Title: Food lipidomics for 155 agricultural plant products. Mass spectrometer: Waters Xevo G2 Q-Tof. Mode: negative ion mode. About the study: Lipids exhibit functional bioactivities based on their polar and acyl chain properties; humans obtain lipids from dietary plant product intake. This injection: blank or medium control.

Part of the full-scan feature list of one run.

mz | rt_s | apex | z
288.752 | 526 | 2.0e2 | -
693.447 | 526 | 2.0e2 | -
119.947 | 526 | 1.8e2 | -
199.805 | 527 | 3.5e2 | -
113.041 | 527 | 1.8e2 | -
672.465 | 527 | 1.7e2 | -
430.624 | 527 | 2.0e2 | -
182.861 | 527 | 1.6e2 | -
670.451 | 528 | 1.3e2 | -
137.038 | 528 | 1.6e2 | -
322.712 | 528 | 3.0e2 | -
182.839 | 529 | 2.0e2 | -
187.943 | 529 | 2.7e2 | -
697.481 | 529 | 1.4e2 | -
144.882 | 529 | 4.0e2 | -
123.055 | 529 | 2.6e2 | -
221.841 | 530 | 3.7e2 | -
695.451 | 530 | 2.4e2 | -
299.202 | 530 | 4.1e2 | -
243.899 | 530 | 3.7e2 | -
142.882 | 530 | 2.9e2 | -
134.038 | 530 | 1.9e2 | -
297.868 | 531 | 2.0e2 | -
100.935 | 531 | 1.7e2 | -
671.461 | 531 | 3.3e2 | -
494.105 | 531 | 1.7e2 | -
216.878 | 531 | 1.5e2 | -
199.803 | 531 | 3.7e2 | -
195.808 | 531 | 3.7e2 | -
119.940 | 531 | 3.4e2 | -
158.979 | 531 | 2.9e2 | -
124.051 | 531 | 2.0e2 | -
695.467 | 532 | 3.9e2 | -
255.822 | 532 | 3.1e2 | -
182.838 | 532 | 2.0e2 | -
359.889 | 532 | 4.3e2 | -
322.715 | 533 | 3.6e2 | -
219.845 | 533 | 3.5e2 | -
257.817 | 533 | 3.0e2 | -
218.876 | 533 | 2.1e2 | -
139.004 | 533 | 1.9e2 | -
130.042 | 533 | 1.4e2 | -
144.882 | 533 | 3.2e2 | -
158.974 | 533 | 2.3e2 | -
123.058 | 533 | 2.2e2 | -
120.057 | 533 | 1.6e2 | -
318.717 | 534 | 2.4e2 | -
243.909 | 535 | 1.9e2 | -
322.714 | 535 | 3.3e2 | -
123.055 | 535 | 2.6e2 | -
199.806 | 535 | 2.3e2 | -
669.441 | 536 | 3.7e2 | -
430.630 | 536 | 2.1e2 | -
231.930 | 536 | 1.9e2 | -
139.007 | 536 | 1.8e2 | -
695.471 | 536 | 2.4e2 | -
255.819 | 536 | 1.7e2 | -
158.974 | 537 | 1.9e2 | -
106.045 | 537 | 1.9e2 | -
159.897 | 537 | 1.6e2 | -
121.046 | 538 | 2.4e2 | -
119.947 | 538 | 2.1e2 | -
181.935 | 538 | 1.6e2 | -
107.025 | 538 | 2.0e2 | -
150.066 | 538 | 1.5e2 | -
672.471 | 538 | 1.4e2 | -
134.035 | 538 | 1.4e2 | -
138.018 | 538 | 2.0e2 | -
669.455 | 539 | 2.3e2 | -
181.943 | 539 | 2.3e2 | -
322.711 | 539 | 4.0e2 | -
221.845 | 539 | 3.2e2 | -
136.052 | 539 | 2.1e2 | -
670.444 | 539 | 1.9e2 | -
322.717 | 540 | 3.7e2 | -
120.021 | 540 | 1.6e2 | -
199.807 | 540 | 3.7e2 | -
158.978 | 540 | 2.7e2 | -
146.968 | 540 | 2.8e2 | -
127.051 | 540 | 1.7e2 | -
693.448 | 541 | 2.9e2 | -
146.034 | 541 | 1.3e2 | -
255.820 | 541 | 2.0e2 | -
158.975 | 541 | 3.1e2 | -
100.934 | 541 | 2.4e2 | -
257.817 | 541 | 2.0e2 | -
320.710 | 542 | 4.4e2 | -
219.846 | 542 | 3.8e2 | -
124.052 | 542 | 2.8e2 | -
243.900 | 542 | 2.7e2 | -
136.052 | 542 | 2.5e2 | -
245.899 | 542 | 1.3e2 | -
189.857 | 542 | 1.6e2 | -
320.715 | 543 | 3.7e2 | -
142.883 | 543 | 3.6e2 | -
139.010 | 543 | 1.4e2 | -
164.838 | 544 | 1.7e2 | -
671.458 | 544 | 3.8e2 | -
123.057 | 544 | 1.9e2 | -
199.804 | 544 | 2.8e2 | -
485.280 | 544 | 1.9e2 | -
110.043 | 545 | 2.4e2 | -
318.719 | 545 | 1.8e2 | -
144.886 | 546 | 2.5e2 | -
221.845 | 546 | 3.0e2 | -
133.046 | 546 | 2.2e2 | -
106.044 | 546 | 1.9e2 | -
137.029 | 546 | 1.6e2 | -
144.882 | 547 | 4.2e2 | -
106.039 | 547 | 3.5e2 | -
107.024 | 547 | 2.7e2 | -
158.976 | 548 | 3.2e2 | -
137.034 | 548 | 2.2e2 | -
142.886 | 548 | 2.1e2 | -
257.821 | 548 | 3.6e2 | -
182.840 | 548 | 2.3e2 | -
261.883 | 548 | 2.1e2 | -
122.036 | 548 | 1.6e2 | -
148.051 | 549 | 2.5e2 | -
136.052 | 549 | 2.5e2 | -
344.187 | 549 | 1.4e2 | -
669.449 | 549 | 3.0e2 | -
100.933 | 549 | 4.3e2 | -
146.969 | 549 | 4.0e2 | -
299.203 | 550 | 3.4e2 | -
114.019 | 550 | 1.8e2 | -
695.461 | 550 | 3.9e2 | -
137.008 | 550 | 1.4e2 | -
732.441 | 550 | 1.4e2 | -
139.007 | 550 | 2.5e2 | -
138.027 | 550 | 2.4e2 | -
187.943 | 550 | 1.8e2 | -
106.042 | 551 | 3.6e2 | -
671.456 | 551 | 3.1e2 | -
219.843 | 551 | 3.0e2 | -
134.035 | 551 | 1.8e2 | -
297.869 | 551 | 1.6e2 | -
148.048 | 551 | 1.8e2 | -
136.052 | 551 | 2.2e2 | -
430.631 | 551 | 2.1e2 | -
100.932 | 552 | 4.0e2 | -
107.028 | 552 | 1.5e2 | -
142.883 | 552 | 3.2e2 | -
157.929 | 552 | 2.2e2 | -
255.824 | 552 | 1.4e2 | -
693.449 | 553 | 2.2e2 | -
110.043 | 553 | 1.8e2 | -
199.804 | 553 | 2.8e2 | -
136.058 | 553 | 1.3e2 | -
187.943 | 553 | 2.0e2 | -
181.934 | 553 | 2.0e2 | -
672.462 | 554 | 1.5e2 | -
231.928 | 554 | 1.4e2 | -
695.449 | 555 | 2.7e2 | -
134.038 | 555 | 2.4e2 | -
125.036 | 555 | 1.9e2 | -
130.039 | 555 | 1.6e2 | -
201.953 | 555 | 1.4e2 | -
137.037 | 555 | 1.5e2 | -
299.859 | 556 | 1.5e2 | -
430.630 | 556 | 2.4e2 | -
318.717 | 556 | 1.5e2 | -
182.838 | 557 | 2.0e2 | -
124.054 | 557 | 1.7e2 | -
139.007 | 557 | 2.3e2 | -
199.811 | 557 | 1.8e2 | -
146.884 | 557 | 1.6e2 | -
181.940 | 558 | 3.9e2 | -
142.881 | 558 | 2.7e2 | -
123.055 | 558 | 3.7e2 | -
106.040 | 558 | 2.5e2 | -
100.934 | 558 | 3.0e2 | -
255.819 | 558 | 2.7e2 | -
136.051 | 558 | 1.8e2 | -
221.836 | 559 | 1.6e2 | -
124.051 | 559 | 2.8e2 | -
110.044 | 559 | 2.3e2 | -
130.041 | 559 | 1.4e2 | -
671.459 | 559 | 3.6e2 | -
127.052 | 559 | 1.8e2 | -
121.040 | 560 | 3.5e2 | -
119.946 | 560 | 1.9e2 | -
162.893 | 560 | 1.5e2 | -
123.058 | 560 | 1.8e2 | -
134.032 | 562 | 1.6e2 | -
245.902 | 562 | 1.5e2 | -
182.836 | 562 | 1.9e2 | -
158.970 | 562 | 2.6e2 | -
324.709 | 562 | 2.6e2 | -
137.013 | 562 | 1.9e2 | -
672.471 | 562 | 1.8e2 | -
123.054 | 562 | 1.7e2 | -
100.933 | 563 | 3.4e2 | -
124.054 | 563 | 3.3e2 | -
255.824 | 563 | 1.4e2 | -
106.043 | 563 | 2.6e2 | -
107.025 | 563 | 2.4e2 | -
672.452 | 563 | 1.8e2 | -
494.099 | 564 | 3.0e2 | -
430.637 | 564 | 1.7e2 | -
671.468 | 564 | 3.6e2 | -
221.844 | 564 | 3.0e2 | -
158.976 | 564 | 2.3e2 | -
693.449 | 564 | 2.3e2 | 1
320.713 | 564 | 3.3e2 | -
142.886 | 564 | 1.8e2 | -
100.937 | 564 | 1.7e2 | -
123.057 | 565 | 2.7e2 | -
119.946 | 565 | 2.6e2 | -
139.003 | 565 | 1.8e2 | -
181.938 | 565 | 1.6e2 | -
318.718 | 565 | 2.2e2 | -
124.048 | 565 | 1.5e2 | -
243.903 | 565 | 2.4e2 | -
150.068 | 565 | 1.7e2 | -
134.038 | 565 | 2.0e2 | -
148.052 | 566 | 3.0e2 | -
695.461 | 566 | 2.6e2 | -
169.877 | 566 | 1.6e2 | -
106.041 | 566 | 3.1e2 | -
672.463 | 566 | 1.5e2 | -
324.709 | 567 | 2.3e2 | -
199.805 | 567 | 4.1e2 | -
138.022 | 567 | 1.5e2 | -
139.009 | 567 | 1.5e2 | -
259.812 | 567 | 3.4e2 | -
320.711 | 568 | 3.8e2 | -
158.976 | 568 | 2.3e2 | -
122.036 | 568 | 1.6e2 | -
320.724 | 568 | 3.7e2 | -
144.882 | 569 | 4.5e2 | -
318.720 | 569 | 1.8e2 | -
136.055 | 569 | 1.8e2 | -
119.946 | 569 | 1.8e2 | -
245.892 | 569 | 1.7e2 | -
146.969 | 570 | 3.4e2 | -
142.881 | 570 | 3.1e2 | -
231.936 | 570 | 1.6e2 | -
199.806 | 570 | 3.6e2 | -
693.464 | 570 | 2.2e2 | -
322.712 | 571 | 4.3e2 | -
107.024 | 571 | 2.2e2 | -
124.048 | 571 | 2.6e2 | -
219.838 | 571 | 3.1e2 | -
187.937 | 572 | 2.3e2 | -
320.724 | 572 | 2.2e2 | -
121.042 | 572 | 1.5e2 | -
324.714 | 572 | 1.4e2 | -
695.466 | 572 | 2.7e2 | -
318.714 | 572 | 3.0e2 | -
177.858 | 572 | 1.4e2 | -
318.723 | 573 | 4.0e2 | -
671.460 | 573 | 3.6e2 | -
119.027 | 573 | 1.6e2 | -
146.962 | 573 | 4.3e2 | -
134.034 | 573 | 3.7e2 | -
189.861 | 573 | 2.2e2 | -
137.033 | 574 | 2.1e2 | -
219.844 | 574 | 4.3e2 | -
107.025 | 574 | 1.4e2 | -
257.815 | 574 | 1.9e2 | -
144.880 | 575 | 4.2e2 | -
139.006 | 575 | 1.9e2 | -
136.047 | 575 | 1.3e2 | -
219.849 | 575 | 4.4e2 | -
204.933 | 575 | 2.4e2 | -
432.621 | 575 | 1.7e2 | -
299.196 | 575 | 4.4e2 | -
243.894 | 575 | 1.8e2 | -
221.844 | 575 | 3.8e2 | -
171.060 | 575 | 1.7e2 | -
189.861 | 576 | 2.5e2 | -
130.041 | 576 | 2.2e2 | -
150.064 | 576 | 1.5e2 | -
695.456 | 577 | 2.7e2 | -
137.032 | 577 | 2.5e2 | -
119.945 | 577 | 2.1e2 | -
146.958 | 577 | 2.5e2 | -
322.720 | 577 | 3.8e2 | -
201.948 | 577 | 2.8e2 | -
180.860 | 577 | 1.4e2 | -
758.433 | 578 | 3.4e2 | -
695.483 | 578 | 1.6e2 | -
124.051 | 578 | 2.3e2 | -
219.839 | 578 | 4.2e2 | -
324.715 | 578 | 3.0e2 | -
130.991 | 578 | 2.6e2 | -
148.050 | 578 | 1.9e2 | -
100.934 | 578 | 2.6e2 | -
319.227 | 578 | 2.1e2 | -
322.712 | 579 | 3.8e2 | -
231.931 | 579 | 1.6e2 | -
121.032 | 579 | 2.3e2 | -
127.049 | 579 | 2.0e2 | -
195.813 | 580 | 4.2e2 | -
199.802 | 580 | 2.6e2 | -
136.052 | 580 | 2.5e2 | -
158.970 | 580 | 1.5e2 | -
257.813 | 580 | 3.0e2 | -
693.429 | 580 | 2.2e2 | -
107.025 | 580 | 2.6e2 | -
180.858 | 580 | 2.5e2 | -
122.035 | 580 | 2.0e2 | -
243.895 | 580 | 3.4e2 | -
158.975 | 581 | 2.6e2 | -
191.856 | 581 | 1.5e2 | -
671.474 | 581 | 2.7e2 | -
492.115 | 581 | 2.8e2 | -
110.039 | 581 | 1.5e2 | -
187.943 | 582 | 2.3e2 | -
127.051 | 582 | 1.8e2 | -
669.441 | 582 | 3.9e2 | -
142.878 | 582 | 3.6e2 | -
110.028 | 582 | 1.4e2 | -
144.881 | 583 | 3.6e2 | -
106.040 | 583 | 2.0e2 | -
182.835 | 583 | 1.8e2 | -
257.819 | 583 | 4.2e2 | -
100.932 | 583 | 2.1e2 | -
159.893 | 583 | 1.6e2 | -
121.029 | 583 | 1.5e2 | -
107.022 | 583 | 1.5e2 | -
219.842 | 584 | 2.7e2 | -
430.627 | 584 | 2.5e2 | -
300.200 | 584 | 1.5e2 | -
146.877 | 584 | 1.7e2 | -
286.757 | 584 | 1.5e2 | -
134.033 | 584 | 1.6e2 | -
123.055 | 585 | 4.0e2 | -
693.439 | 585 | 1.7e2 | -
133.042 | 585 | 1.4e2 | -
137.031 | 585 | 3.7e2 | -
219.845 | 586 | 3.1e2 | -
119.947 | 586 | 2.6e2 | -
181.933 | 586 | 1.7e2 | -
671.470 | 587 | 4.0e2 | -
669.452 | 587 | 2.9e2 | -
320.717 | 587 | 2.9e2 | -
134.033 | 587 | 3.3e2 | -
199.802 | 587 | 2.9e2 | -
697.483 | 587 | 1.5e2 | -
158.975 | 587 | 3.6e2 | -
201.954 | 587 | 1.7e2 | -
221.841 | 588 | 4.2e2 | -
160.842 | 588 | 3.0e2 | -
106.039 | 588 | 2.7e2 | -
127.053 | 588 | 1.6e2 | -
318.713 | 588 | 2.3e2 | -
106.043 | 588 | 2.2e2 | -
100.934 | 589 | 3.0e2 | -
257.809 | 589 | 2.7e2 | -
179.855 | 589 | 2.2e2 | -
695.471 | 589 | 1.8e2 | -
137.035 | 589 | 1.8e2 | -
187.943 | 589 | 3.1e2 | -
324.715 | 589 | 2.5e2 | -
430.630 | 589 | 1.5e2 | -
669.431 | 590 | 4.0e2 | -
754.403 | 590 | 1.3e2 | -
182.835 | 590 | 3.2e2 | -
693.442 | 590 | 2.4e2 | -
318.719 | 590 | 2.3e2 | -
209.946 | 590 | 1.9e2 | -
159.893 | 590 | 1.4e2 | -
160.838 | 591 | 1.7e2 | -
219.845 | 591 | 4.5e2 | -
123.054 | 591 | 3.2e2 | -
130.994 | 591 | 1.5e2 | -
199.803 | 592 | 1.9e2 | -
324.709 | 592 | 1.9e2 | -
257.817 | 592 | 1.7e2 | -
243.903 | 593 | 1.9e2 | -
320.722 | 593 | 4.0e2 | -
144.877 | 593 | 2.4e2 | -
134.034 | 593 | 2.0e2 | -
146.874 | 593 | 1.8e2 | -
107.028 | 593 | 1.5e2 | -
142.880 | 594 | 4.1e2 | -
430.625 | 594 | 1.8e2 | -
106.042 | 594 | 1.5e2 | -
122.037 | 594 | 1.4e2 | -
756.435 | 595 | 2.9e2 | -
138.023 | 595 | 1.4e2 | -
119.945 | 595 | 3.3e2 | -
136.052 | 595 | 2.1e2 | -
673.475 | 595 | 1.5e2 | -
257.820 | 595 | 2.7e2 | -
221.842 | 596 | 3.4e2 | -
697.477 | 596 | 1.8e2 | -
144.883 | 596 | 3.1e2 | -
199.804 | 596 | 2.8e2 | -
100.931 | 596 | 2.7e2 | -
672.464 | 596 | 2.1e2 | -
150.069 | 596 | 1.7e2 | -
231.931 | 596 | 1.8e2 | -
121.028 | 596 | 1.3e2 | -
219.846 | 597 | 3.5e2 | -
120.057 | 597 | 2.1e2 | -
119.948 | 597 | 2.3e2 | -
219.840 | 597 | 3.0e2 | -
